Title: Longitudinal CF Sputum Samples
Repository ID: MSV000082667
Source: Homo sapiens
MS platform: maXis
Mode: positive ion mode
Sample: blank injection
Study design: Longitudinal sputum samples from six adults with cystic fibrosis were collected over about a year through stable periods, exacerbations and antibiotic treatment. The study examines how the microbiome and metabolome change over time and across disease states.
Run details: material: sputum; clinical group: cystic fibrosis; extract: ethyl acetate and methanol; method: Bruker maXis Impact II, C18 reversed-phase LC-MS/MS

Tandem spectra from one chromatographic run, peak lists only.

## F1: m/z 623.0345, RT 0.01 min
455.991: 19; 475.984: 13; 477.990: 22; 540.006: 92; 541.002: 17; 558.011: 12; 623.033: 100

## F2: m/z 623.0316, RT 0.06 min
331.944: 12; 413.983: 11; 415.966: 12; 478.001: 16; 540.008: 77; 558.017: 35; 623.036: 100

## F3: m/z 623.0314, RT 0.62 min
393.968: 20; 415.970: 26; 455.980: 17; 476.003: 17; 540.002: 83; 558.010: 32; 623.030: 100

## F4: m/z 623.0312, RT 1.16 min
351.960: 22; 371.972: 11; 393.968: 16; 455.984: 18; 475.987: 14; 477.993: 42; 540.010: 73; 541.013: 16; 558.012: 45; 623.030: 100

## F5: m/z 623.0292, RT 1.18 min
252.934: 13; 393.969: 21; 413.968: 17; 455.998: 18; 457.985: 13; 476.002: 14; 477.992: 39; 540.002: 99; 558.013: 25; 623.031: 100

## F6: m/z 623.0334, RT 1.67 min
125.993: 16; 331.946: 16; 393.972: 21; 415.968: 25; 455.991: 17; 475.990: 18; 477.991: 19; 540.010: 75; 558.009: 43; 623.037: 100

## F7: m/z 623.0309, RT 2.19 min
290.929: 15; 331.958: 16; 395.957: 19; 455.989: 26; 457.985: 16; 475.990: 31; 477.984: 21; 540.004: 78; 558.012: 31; 623.028: 100

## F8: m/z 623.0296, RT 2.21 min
289.941: 17; 373.961: 12; 413.986: 14; 415.973: 13; 416.980: 14; 475.993: 20; 477.983: 33; 540.010: 71; 558.010: 16; 623.031: 100

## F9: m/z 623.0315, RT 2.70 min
331.957: 12; 395.959: 20; 413.973: 14; 416.966: 12; 475.993: 12; 477.989: 47; 540.006: 63; 540.995: 12; 558.015: 24; 623.032: 100

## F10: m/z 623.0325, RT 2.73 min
393.974: 36; 395.980: 22; 413.976: 17; 415.966: 25; 433.953: 13; 475.998: 12; 477.986: 38; 540.003: 100; 558.014: 33; 623.031: 69

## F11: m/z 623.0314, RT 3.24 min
193.044: 9; 352.961: 11; 385.029: 10; 413.981: 10; 478.000: 24; 496.051: 10; 530.975: 11; 540.008: 71; 558.014: 23; 623.034: 100

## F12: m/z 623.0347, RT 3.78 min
373.957: 16; 393.976: 20; 394.037: 15; 397.952: 16; 455.983: 19; 465.931: 18; 477.991: 31; 540.009: 89; 558.016: 66; 623.026: 100

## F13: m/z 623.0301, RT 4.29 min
393.969: 29; 394.968: 15; 413.975: 19; 469.489: 14; 475.993: 27; 477.981: 33; 540.010: 56; 541.011: 15; 558.015: 19; 623.030: 100

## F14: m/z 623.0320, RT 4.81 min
269.924: 14; 292.920: 11; 349.961: 12; 443.955: 13; 455.986: 20; 477.982: 43; 540.002: 68; 540.998: 13; 558.022: 32; 623.032: 100

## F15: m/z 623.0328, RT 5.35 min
118.084: 21; 136.083: 36; 274.942: 24; 366.146: 21; 455.990: 32; 476.020: 22; 477.985: 24; 540.004: 100; 558.009: 44; 623.024: 82

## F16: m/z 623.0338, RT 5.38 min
248.981: 28; 278.099: 33; 385.069: 24; 393.961: 32; 413.976: 32; 477.978: 33; 540.005: 90; 541.001: 24; 558.015: 59; 623.028: 100

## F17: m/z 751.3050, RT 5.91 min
159.005: 7; 281.180: 7; 307.293: 7; 361.270: 13; 381.888: 7; 437.192: 100; 438.199: 13; 439.212: 8; 540.393: 8; 606.556: 9

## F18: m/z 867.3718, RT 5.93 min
437.185: 11; 453.166: 100; 454.165: 15; 455.154: 5; 455.183: 5; 604.538: 6; 605.531: 9

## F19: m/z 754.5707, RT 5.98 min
129.108: 7; 149.987: 7; 209.083: 10; 341.154: 7; 356.130: 9; 437.195: 100; 438.199: 47; 439.200: 11; 493.194: 7; 575.316: 8

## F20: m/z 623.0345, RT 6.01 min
309.971: 28; 329.961: 36; 341.995: 27; 437.200: 100; 438.191: 70; 455.996: 49; 475.986: 26; 477.989: 33; 540.006: 88; 623.037: 56

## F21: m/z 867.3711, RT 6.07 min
453.166: 100; 454.170: 20; 455.167: 10

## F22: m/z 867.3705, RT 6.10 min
437.194: 4; 453.167: 100; 454.168: 18; 455.171: 15

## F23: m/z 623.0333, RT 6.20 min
125.993: 20; 203.045: 22; 285.167: 23; 393.980: 23; 405.029: 23; 437.192: 21; 477.994: 28; 540.007: 54; 558.008: 31; 623.025: 100

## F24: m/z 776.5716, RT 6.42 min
109.102: 10; 151.145: 11; 167.039: 9; 184.074: 100; 387.295: 12; 591.558: 17; 592.541: 12; 712.895: 10; 733.510: 14; 774.626: 14

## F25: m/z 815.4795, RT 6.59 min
184.075: 100; 185.077: 18; 207.998: 28; 274.098: 11; 627.543: 20; 628.538: 16; 629.549: 24; 630.553: 29; 812.536: 14; 813.685: 17

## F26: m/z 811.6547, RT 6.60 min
110.022: 10; 184.073: 100; 185.091: 14; 208.000: 54; 337.277: 9; 341.302: 18; 605.548: 18; 627.548: 25; 628.538: 14; 629.543: 19

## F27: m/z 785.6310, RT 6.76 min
125.000: 10; 132.082: 10; 184.072: 100; 339.290: 41; 378.047: 9; 446.335: 12; 524.375: 9; 603.536: 48; 604.535: 24; 605.551: 76

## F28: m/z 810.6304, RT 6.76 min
184.076: 100; 185.081: 9; 207.999: 75; 339.289: 13; 341.306: 14; 389.375: 14; 573.130: 11; 606.543: 9; 627.532: 41; 672.643: 9

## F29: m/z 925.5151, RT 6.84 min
511.277: 4; 922.004: 100; 922.163: 6; 923.005: 41; 923.996: 5; 925.519: 13

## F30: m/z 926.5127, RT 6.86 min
273.014: 8; 337.273: 9; 359.000: 8; 399.214: 8; 447.148: 10; 922.007: 100; 922.999: 51; 924.016: 14; 924.579: 9; 926.513: 11

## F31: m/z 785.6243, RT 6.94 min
142.053: 5; 184.075: 100; 185.078: 6; 339.290: 15; 341.299: 7; 352.282: 6; 601.530: 6; 603.539: 17; 604.542: 17; 605.544: 86

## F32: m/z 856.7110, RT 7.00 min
184.076: 100; 283.022: 8; 341.294: 8; 353.307: 11; 577.512: 25; 697.365: 10; 784.444: 9; 789.445: 10; 854.693: 18; 856.711: 17

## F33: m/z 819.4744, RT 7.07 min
184.076: 34; 185.078: 9; 204.086: 11; 321.145: 10; 421.233: 100; 422.237: 19; 631.563: 7; 632.581: 10; 633.574: 8; 634.593: 6

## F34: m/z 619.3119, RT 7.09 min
265.263: 12; 329.154: 11; 352.934: 10; 365.148: 13; 405.953: 12; 411.946: 11; 413.978: 10; 415.974: 11; 461.387: 12; 619.305: 100

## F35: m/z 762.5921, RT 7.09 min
109.104: 14; 184.074: 100; 186.078: 10; 421.233: 9; 576.511: 8; 577.522: 57; 578.522: 13; 579.540: 17; 713.836: 9; 762.597: 11

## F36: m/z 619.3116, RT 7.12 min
139.061: 17; 145.102: 15; 221.115: 19; 270.984: 18; 384.189: 17; 406.151: 16; 446.224: 15; 477.993: 19; 540.004: 23; 619.307: 100

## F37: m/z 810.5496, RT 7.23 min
184.074: 100; 185.076: 8; 207.997: 52; 337.274: 12; 339.292: 14; 605.559: 11; 627.536: 24; 628.542: 10; 629.542: 9; 671.634: 8

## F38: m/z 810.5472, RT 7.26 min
120.965: 7; 184.074: 100; 207.998: 57; 274.095: 5; 339.283: 5; 366.137: 4; 605.546: 8; 627.533: 19; 628.538: 6; 629.550: 7

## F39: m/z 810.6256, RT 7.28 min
184.075: 100; 185.076: 9; 207.998: 26; 339.289: 13; 605.552: 7; 627.537: 19; 628.536: 9; 629.540: 8; 725.511: 6; 751.509: 5

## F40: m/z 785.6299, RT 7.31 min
184.075: 100; 185.080: 6; 337.284: 4; 339.292: 9; 341.304: 5; 601.547: 4; 603.534: 39; 604.536: 10; 605.553: 35

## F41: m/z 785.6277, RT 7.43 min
184.074: 100; 339.286: 11; 352.279: 4; 603.533: 39; 604.539: 6; 605.546: 37

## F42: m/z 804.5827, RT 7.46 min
164.007: 13; 184.074: 100; 185.078: 12; 204.090: 9; 388.293: 8; 408.992: 9; 489.193: 9; 605.548: 15; 606.551: 17; 800.646: 10

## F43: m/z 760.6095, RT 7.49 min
96.089: 7; 184.074: 100; 185.077: 11; 219.209: 7; 313.278: 11; 339.290: 10; 577.514: 36; 578.532: 22; 606.565: 9; 619.594: 9

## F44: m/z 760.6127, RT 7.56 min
184.075: 100; 313.270: 6; 337.274: 8; 341.290: 10; 459.237: 7; 575.502: 8; 577.522: 27; 578.515: 6; 617.582: 9; 618.598: 6

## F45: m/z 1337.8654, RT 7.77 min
104.995: 10; 168.068: 16; 216.134: 6; 366.141: 100; 367.137: 19; 392.297: 6; 601.521: 9; 649.640: 6; 757.611: 8; 975.557: 7

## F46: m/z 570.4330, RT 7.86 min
181.097: 27; 183.122: 9; 219.175: 25; 237.163: 100; 238.164: 11; 329.151: 61; 385.211: 25; 386.214: 12; 425.213: 11; 441.272: 25

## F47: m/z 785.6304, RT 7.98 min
184.074: 100; 185.077: 5; 339.291: 10; 603.534: 26; 604.543: 8; 605.550: 28

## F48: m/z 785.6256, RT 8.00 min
184.074: 100; 265.253: 4; 337.279: 6; 339.288: 9; 603.530: 25; 604.534: 7; 605.550: 23

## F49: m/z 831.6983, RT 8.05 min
184.073: 100; 185.075: 7; 229.980: 8; 361.276: 15; 474.360: 7; 689.650: 6; 741.481: 6; 747.471: 8; 772.519: 6; 829.681: 9

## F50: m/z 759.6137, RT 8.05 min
184.075: 100; 337.272: 31; 339.286: 43; 340.286: 26; 577.514: 30; 578.521: 44; 614.557: 25; 615.562: 62; 616.575: 41; 617.584: 57

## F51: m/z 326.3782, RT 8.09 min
105.072: 5; 184.205: 5; 186.222: 59; 243.137: 6; 326.382: 100

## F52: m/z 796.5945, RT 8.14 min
184.075: 100; 265.253: 5; 390.325: 5; 605.540: 7; 607.554: 20; 608.565: 6; 655.569: 19; 656.574: 12; 657.583: 5; 737.543: 6

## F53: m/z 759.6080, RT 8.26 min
184.074: 100; 185.069: 5; 313.268: 9; 339.289: 17; 340.292: 9; 365.306: 5; 577.513: 21; 615.555: 9; 616.579: 5; 617.582: 6

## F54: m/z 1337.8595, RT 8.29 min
168.069: 10; 204.082: 5; 366.140: 100; 367.142: 14; 368.144: 6; 630.620: 13; 630.677: 4; 657.245: 5; 956.715: 6

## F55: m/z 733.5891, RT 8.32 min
111.119: 18; 184.077: 23; 337.272: 26; 338.281: 33; 339.287: 100; 340.296: 52; 341.291: 17; 589.556: 65; 590.559: 31; 591.567: 36

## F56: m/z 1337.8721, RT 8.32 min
334.129: 5; 366.139: 100; 367.143: 22; 528.191: 18; 577.360: 5; 813.543: 5; 853.478: 5; 893.546: 6; 909.534: 5; 972.721: 7

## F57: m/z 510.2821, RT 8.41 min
193.047: 10; 246.959: 12; 277.141: 12; 283.265: 12; 309.129: 11; 427.352: 10; 428.338: 10; 453.213: 40; 454.215: 11; 510.277: 100

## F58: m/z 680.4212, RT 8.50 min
109.108: 4; 299.286: 4; 313.279: 4; 323.185: 7; 324.193: 4; 365.264: 4; 551.330: 7; 677.399: 7; 678.406: 4; 680.419: 100

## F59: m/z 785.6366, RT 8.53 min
184.075: 100; 185.078: 6; 339.289: 9; 603.532: 26; 605.547: 20

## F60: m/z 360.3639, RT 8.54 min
85.030: 5; 91.057: 65; 91.089: 8; 95.047: 7; 97.105: 7; 98.072: 7; 190.001: 6; 268.299: 100; 269.302: 10; 360.362: 20
